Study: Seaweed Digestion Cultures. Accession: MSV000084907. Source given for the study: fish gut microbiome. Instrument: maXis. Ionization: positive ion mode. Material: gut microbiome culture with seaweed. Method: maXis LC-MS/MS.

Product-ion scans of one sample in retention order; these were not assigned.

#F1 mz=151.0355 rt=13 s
82.0150=319; 83.0165=44; 84.0116=42; 86.9937=857; 87.9949=165; 88.9922=63; 96.9893=453; 97.9897=76; 98.9860=47; 100.0252=117; 101.0263=41; 105.0042=307; 106.0050=64; 110.0096=1000; 111.0107=202; 112.0081=78; 123.0159=47; 124.9947=47; 128.0200=547; 129.0211=107; 130.0177=44; 146.0308=89

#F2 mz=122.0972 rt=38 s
77.0398=637; 78.0432=49; 79.0551=447; 80.0593=45; 95.0501=127; 103.0550=788; 104.0586=107; 105.0459=401; 105.0705=1000; 106.0484=33; 106.0740=149

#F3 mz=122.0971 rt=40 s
77.0399=562; 78.0438=50; 79.0555=354; 95.0501=97; 103.0553=678; 104.0591=92; 105.0458=348; 105.0707=1000; 106.0491=39; 106.0740=120

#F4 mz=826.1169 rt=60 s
146.0593=41; 188.0713=302; 189.0757=32; 205.0973=168; 206.1035=37; 622.0294=1000; 623.0320=142

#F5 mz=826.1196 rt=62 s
146.0602=44; 188.0714=369; 189.0749=58; 205.0981=160; 206.1013=31; 249.0646=23; 622.0292=1000; 623.0317=136

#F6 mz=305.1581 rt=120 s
148.0051=57; 172.0763=129; 188.0326=40; 200.1036=55; 239.0856=38; 270.0807=44; 305.1579=1000

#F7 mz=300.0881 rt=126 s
89.0625=31; 133.0854=35; 160.0396=37; 226.0864=26; 236.0775=22; 254.0820=1000; 255.0847=159; 256.0883=26; 300.0887=232

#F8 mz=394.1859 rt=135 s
86.0984=96; 114.1039=488; 131.1304=96; 149.9965=191; 156.1142=255; 168.0067=224; 170.0037=144; 180.0051=49; 202.1913=62; 218.0570=85; 220.0533=46; 227.1901=220; 236.0698=1000; 237.0730=140; 238.0656=150; 244.2132=888; 245.2204=119; 269.1869=47; 300.1975=99; 352.1681=47; 394.1858=667

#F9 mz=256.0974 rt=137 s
116.0512=49; 117.0321=14; 119.0505=18; 134.0610=59; 135.0440=31; 136.0539=15; 137.0615=34; 144.0487=32; 146.0601=24; 162.0562=189; 212.2384=15; 238.0836=26; 241.0760=45; 256.0976=1000

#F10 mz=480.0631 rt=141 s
99.0468=57; 107.0498=668; 122.0281=236; 127.0385=210; 129.0542=70; 155.0349=1000; 156.0405=55; 173.0442=111; 187.0069=915; 215.0697=65; 278.0452=57; 294.0654=81; 341.0382=65

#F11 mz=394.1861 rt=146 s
86.0978=196; 97.0768=35; 114.1036=417; 115.1068=21; 131.1309=81; 149.9956=95; 151.9930=26; 156.1142=153; 168.0064=286; 170.0038=65; 180.0068=45; 185.1658=47; 202.1914=45; 218.0589=43; 227.1881=115; 236.0691=816; 237.0725=89; 238.0675=203; 244.2136=1000; 245.2157=105; 300.2045=72; 394.1861=493

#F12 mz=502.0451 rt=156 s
107.0491=94; 129.0334=221; 143.0000=48; 144.0105=73; 177.0130=58; 178.0181=55; 195.0278=118; 206.0257=55; 254.0496=133; 255.0453=48; 257.0775=49; 271.0278=53; 272.0583=188; 280.0266=232; 281.0298=58; 298.0389=154; 316.0488=1000; 317.0521=184; 318.0439=110; 333.0759=72; 378.0966=115; 422.0929=172

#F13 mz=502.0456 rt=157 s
107.0482=91; 129.0307=279; 130.0369=64; 144.0108=51; 177.0152=69; 195.0272=167; 227.0328=110; 236.0365=63; 254.0483=114; 255.0530=73; 271.0222=41; 272.0537=228; 280.0237=157; 298.0359=196; 300.0372=55; 316.0468=1000; 317.0523=93; 318.0453=112; 333.0770=73; 334.0804=40; 378.0955=91; 422.0866=110

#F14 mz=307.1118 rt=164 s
162.0382=72; 175.0260=60; 175.1202=51; 178.0330=148; 190.0343=1000; 191.0342=129; 202.0313=269; 203.0332=67; 203.1033=46; 204.0482=363; 207.0598=154; 208.0615=46; 230.0285=98; 231.0704=77; 234.0224=363; 246.0932=239; 247.0983=55; 248.0376=122; 263.1237=356; 278.0838=65; 290.0806=154; 305.1567=46

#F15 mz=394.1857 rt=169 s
86.0974=94; 114.1034=271; 122.0009=62; 131.1299=35; 149.9966=65; 156.1137=128; 162.0684=38; 168.0064=147; 170.0035=37; 180.0059=33; 190.0638=83; 202.1917=36; 227.1876=94; 236.0690=400; 237.0722=36; 238.0662=114; 244.2137=1000; 245.2160=104; 320.1844=38; 335.1370=36; 348.1807=33; 394.1852=331

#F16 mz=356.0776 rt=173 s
156.0476=28; 165.0700=31; 172.0396=105; 193.0658=36; 202.0659=41; 220.0766=286; 221.0710=60; 238.0849=37; 239.0711=1000; 240.0741=118; 241.0807=25; 248.0705=395; 249.0746=87; 264.0666=27; 265.0728=31; 266.0821=209; 267.0827=43; 294.0747=34; 310.0710=180; 311.0732=25; 338.0674=88; 339.0716=21

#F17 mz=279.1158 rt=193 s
105.0341=41; 120.0820=53; 130.0643=57; 132.0108=57; 162.0546=164; 163.0521=40; 219.0991=45; 236.0767=80; 279.1141=1000

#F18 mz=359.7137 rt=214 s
86.0977=402; 89.0610=967; 107.0878=565; 120.0823=391; 133.1023=279; 135.0840=500; 161.0643=417; 161.0967=602; 163.0961=283; 164.1089=489; 176.1135=319; 177.1079=366; 181.0391=297; 188.1062=304; 189.0445=500; 196.0862=380; 205.1353=862; 207.0531=453; 221.1409=279; 233.0700=1000; 277.0976=562

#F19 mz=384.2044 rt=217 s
89.0605=181; 123.0435=36; 133.0884=91; 136.0803=75; 153.0254=40; 177.1128=84; 180.0653=39; 189.0412=61; 205.0912=45; 221.1432=36; 233.0686=54; 267.1207=36; 335.2022=43; 346.0963=36; 381.6984=73; 382.1998=46; 384.2047=1000

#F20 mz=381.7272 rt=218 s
80.0535=105; 89.0604=825; 120.0827=145; 133.0846=1000; 144.0761=207; 173.0609=249; 176.0783=102; 177.1151=331; 189.0443=127; 193.0508=193; 207.0518=139; 221.1377=106; 223.0723=123; 238.1182=209; 240.1171=158; 292.1347=109; 316.2008=108; 334.2022=467; 335.2040=213; 359.1844=182; 379.1697=152; 380.2038=152

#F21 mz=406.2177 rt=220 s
89.0600=160; 130.0640=16; 131.0546=16; 133.0858=152; 144.0773=53; 177.1122=60; 221.1368=25; 233.0764=23; 255.1212=21; 303.1182=17; 304.1722=31; 321.1278=16; 381.6937=17; 403.7131=52; 406.2179=1000

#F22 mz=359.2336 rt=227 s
100.1139=24; 166.1575=22; 196.1069=28; 224.1525=24; 228.1389=47; 237.1445=119; 246.1495=37; 279.1778=27; 287.1887=27; 308.1982=22; 314.2069=21; 323.2104=45; 323.7147=30; 332.2165=133; 332.7195=85; 341.2228=276; 341.7245=102; 342.2233=22; 350.2282=528; 350.7306=221; 351.2314=51; 359.2330=1000

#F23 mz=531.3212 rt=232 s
126.0230=452; 208.0654=352; 211.1481=224; 227.1431=354; 235.1489=176; 253.1596=466; 305.2240=141; 317.2260=222; 323.2355=280; 333.2235=443; 335.2378=1000; 336.2403=311; 351.2303=178; 352.1570=138; 353.2458=164; 448.2546=142; 458.2333=229; 460.2496=360; 461.2547=179; 476.2457=248; 478.2621=285; 494.2610=168

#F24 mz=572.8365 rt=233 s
89.0614=539; 133.0866=1000; 145.0855=191; 177.1124=474; 221.1400=145; 261.1331=121; 305.1573=225; 349.1853=252; 393.2101=379; 405.2114=191; 437.2308=456; 449.2371=206; 481.2610=570; 482.2686=241; 493.2636=165; 525.2853=669; 526.2948=134; 537.2827=139; 538.2939=146; 569.3165=165; 570.2421=781; 571.2415=316

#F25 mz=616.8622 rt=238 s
89.0603=435; 133.0865=714; 144.0773=121; 166.0892=96; 177.1139=200; 305.1548=106; 331.9565=142; 393.2168=107; 393.9700=176; 413.9770=202; 437.2355=140; 455.9844=210; 475.9918=208; 477.9910=407; 481.2646=254; 525.2892=259; 526.2920=93; 540.0070=1000; 558.0170=381; 569.3164=257; 570.2460=120; 613.3386=194

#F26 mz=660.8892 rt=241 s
87.0455=120; 89.0609=618; 101.0599=81; 131.0722=93; 133.0863=1000; 144.0778=125; 145.0838=83; 177.1124=396; 305.1579=102; 393.2084=89; 437.2368=218; 481.2623=221; 525.2908=301; 526.2906=113; 537.2858=125; 546.2458=250; 547.2542=114; 569.3149=295; 581.3170=142; 613.3392=141; 625.3366=165; 657.3635=118

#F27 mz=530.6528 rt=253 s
126.0225=86; 156.0331=48; 199.1497=30; 208.0642=77; 209.1335=48; 213.1651=44; 227.1433=93; 227.1800=37; 319.2425=130; 320.2450=28; 335.2385=68; 337.2534=415; 338.2557=88; 460.2526=58; 462.2677=1000; 463.2699=186; 464.2702=32; 478.2621=50; 480.2778=138; 481.2815=28; 492.2774=68; 493.2829=27

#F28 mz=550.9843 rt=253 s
133.0851=48; 156.0324=130; 158.0280=137; 159.1182=57; 199.1483=61; 209.1335=37; 213.1636=42; 227.1439=75; 319.2402=52; 337.2544=238; 338.2555=83; 339.2607=104; 462.2651=64; 492.2795=73; 493.2822=46; 494.2811=356; 495.2839=97; 500.2168=168; 501.2196=41; 518.2285=265; 536.2349=1000; 537.2371=203

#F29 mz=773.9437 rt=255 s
126.0227=34; 208.0646=25; 227.1439=31; 319.2431=55; 337.2536=242; 338.2564=68; 462.2678=1000; 463.2711=303; 464.2692=94; 480.2780=291; 481.2812=88; 482.2790=27; 498.2884=141; 499.2913=43; 516.2989=42

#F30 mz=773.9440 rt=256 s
126.0227=35; 208.0644=24; 227.1437=31; 319.2430=58; 337.2533=243; 338.2567=68; 462.2677=1000; 463.2710=314; 464.2693=89; 480.2780=289; 481.2810=90; 482.2795=29; 498.2882=140; 499.2910=47; 516.2990=46
